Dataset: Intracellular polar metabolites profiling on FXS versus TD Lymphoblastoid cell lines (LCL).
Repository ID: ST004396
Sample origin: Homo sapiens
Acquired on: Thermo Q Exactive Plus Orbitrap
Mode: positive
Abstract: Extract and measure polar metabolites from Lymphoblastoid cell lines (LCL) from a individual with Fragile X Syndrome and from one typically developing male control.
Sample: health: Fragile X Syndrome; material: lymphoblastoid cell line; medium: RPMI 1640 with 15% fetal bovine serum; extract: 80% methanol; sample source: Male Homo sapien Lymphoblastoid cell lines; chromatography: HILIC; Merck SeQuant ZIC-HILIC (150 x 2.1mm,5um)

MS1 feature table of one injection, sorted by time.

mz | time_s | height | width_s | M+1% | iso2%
158.081 | 248 | 7.6e4 | 48 | - | -
136.076 | 248 | 5.4e4 | 69 | - | -
206.025 | 249 | 3.0e5 | 7 | - | -
103.955 | 249 | 3.0e5 | 6 | - | -
190.051 | 249 | 2.6e5 | 6 | - | -
285.124 | 249 | 2.5e5 | 30 | - | -
261.131 | 249 | 2.3e5 | 6 | - | -
370.367 | 249 | 2.1e5 | 6 | - | -
116.107 | 249 | 2.1e5 | 77 | - | -
201.196 | 249 | 1.9e5 | 36 | - | -
108.081 | 249 | 1.8e5 | 69 | - | -
243.185 | 249 | 1.7e5 | 9 | - | -
140.068 | 249 | 1.7e5 | 14 | - | -
143.118 | 249 | 1.7e5 | 72 | - | -
154.053 | 249 | 1.4e5 | 13 | - | -
104.096 | 249 | 1.4e5 | 13 | - | -
279.093 | 249 | 1.4e5 | 36 | - | -
164.107 | 249 | 1.4e5 | 13 | - | -
104.118 | 249 | 1.2e5 | 11 | - | -
156.158 | 249 | 1.1e5 | 17 | - | -
200.143 | 249 | 1.1e5 | 19 | - | -
174.149 | 249 | 1.1e5 | 9 | - | -
183.186 | 249 | 1.1e5 | 59 | - | -
148.112 | 249 | 1.1e5 | 12 | - | -
128.107 | 249 | 9.9e4 | 88 | - | -
155.118 | 249 | 9.5e4 | 30 | - | -
216.158 | 249 | 9.4e4 | 72 | - | -
270.315 | 249 | 9.3e4 | 24 | - | -
235.913 | 249 | 8.6e4 | 42 | - | -
128.143 | 249 | 8.4e4 | 16 | - | -
112.112 | 249 | 8.3e4 | 45 | - | -
104.114 | 249 | 8.0e4 | 19 | - | -
208.170 | 249 | 7.9e4 | 139 | - | -
137.107 | 249 | 7.7e4 | 52 | - | -
269.211 | 249 | 7.7e4 | 42 | - | -
98.097 | 249 | 7.7e4 | 107 | - | -
180.065 | 249 | 7.5e4 | 19 | - | -
208.133 | 249 | 7.5e4 | 100 | - | -
234.185 | 249 | 6.9e4 | 141 | - | -
227.102 | 249 | 6.5e4 | 14 | - | -
193.122 | 249 | 6.5e4 | 96 | - | -
183.149 | 249 | 6.4e4 | 87 | - | -
177.106 | 249 | 6.3e4 | 36 | - | -
84.064 | 249 | 5.9e4 | 74 | - | -
452.394 | 249 | 5.9e4 | 90 | - | -
176.092 | 249 | 5.6e4 | 65 | - | -
219.170 | 249 | 5.3e4 | 23 | - | -
149.071 | 249 | 5.3e4 | 30 | - | -
188.164 | 249 | 5.2e4 | 40 | - | -
151.123 | 249 | 4.6e4 | 14 | - | -
196.126 | 249 | 4.3e4 | 25 | - | -
143.154 | 250 | 1.4e5 | 36 | - | -
83.085 | 250 | 7.5e4 | 19 | - | -
711.389 | 250 | 7.4e4 | 16 | - | -
193.143 | 250 | 6.6e4 | 42 | - | -
76.257 | 250 | 6.3e4 | 7 | - | -
383.217 | 250 | 5.7e4 | 40 | - | -
325.179 | 252 | 3.3e5 | 26 | - | -
159.100 | 252 | 8.5e4 | 26 | - | -
269.177 | 252 | 6.6e4 | 19 | - | -
270.172 | 252 | 5.3e4 | 19 | - | -
162.091 | 252 | 5.2e4 | 45 | - | -
222.184 | 252 | 4.8e4 | 19 | - | -
198.128 | 252 | 4.3e4 | 11 | - | -
132.089 | 252 | 4.0e4 | 10 | - | -
222.011 | 253 | 1.2e5 | 16 | - | -
176.143 | 253 | 9.3e4 | 26 | - | -
435.199 | 253 | 8.9e4 | 19 | - | -
157.133 | 253 | 5.7e4 | 94 | - | -
80.050 | 253 | 5.5e4 | 80 | - | -
186.149 | 253 | 3.5e4 | 10 | - | -
130.123 | 255 | 2.3e5 | 29 | - | -
309.184 | 255 | 1.3e5 | 21 | - | -
930.498 | 255 | 9.1e4 | 20 | - | -
99.056 | 255 | 8.2e4 | 182 | - | -
151.131 | 255 | 8.0e4 | 56 | - | -
885.441 | 255 | 7.8e4 | 10 | - | -
468.389 | 255 | 7.8e4 | 37 | - | -
512.416 | 255 | 7.2e4 | 57 | - | -
702.288 | 255 | 6.6e4 | 16 | - | -
654.311 | 255 | 6.6e4 | 14 | - | -
157.097 | 255 | 5.5e4 | 84 | - | -
389.177 | 255 | 4.2e4 | 17 | - | -
280.169 | 256 | 1.7e5 | 20 | - | -
923.396 | 256 | 1.7e5 | 19 | 63 | -
83.085 | 256 | 1.5e5 | 16 | - | -
100.824 | 256 | 1.2e5 | 16 | - | -
351.267 | 256 | 1.1e5 | 11 | - | -
119.086 | 256 | 1.1e5 | 99 | - | -
73.814 | 256 | 1.1e5 | 13 | - | -
325.215 | 256 | 1.0e5 | 19 | - | -
127.087 | 256 | 9.7e4 | 153 | - | -
220.515 | 256 | 8.8e4 | 14 | - | -
223.734 | 256 | 8.2e4 | 21 | - | -
120.064 | 256 | 6.8e4 | 36 | - | -
556.442 | 256 | 5.7e4 | 97 | - | -
151.087 | 256 | 5.4e4 | 16 | - | -
100.273 | 256 | 4.7e4 | 10 | - | -
288.253 | 258 | 2.9e5 | 24 | 18 | -
434.206 | 258 | 1.8e5 | 14 | - | -
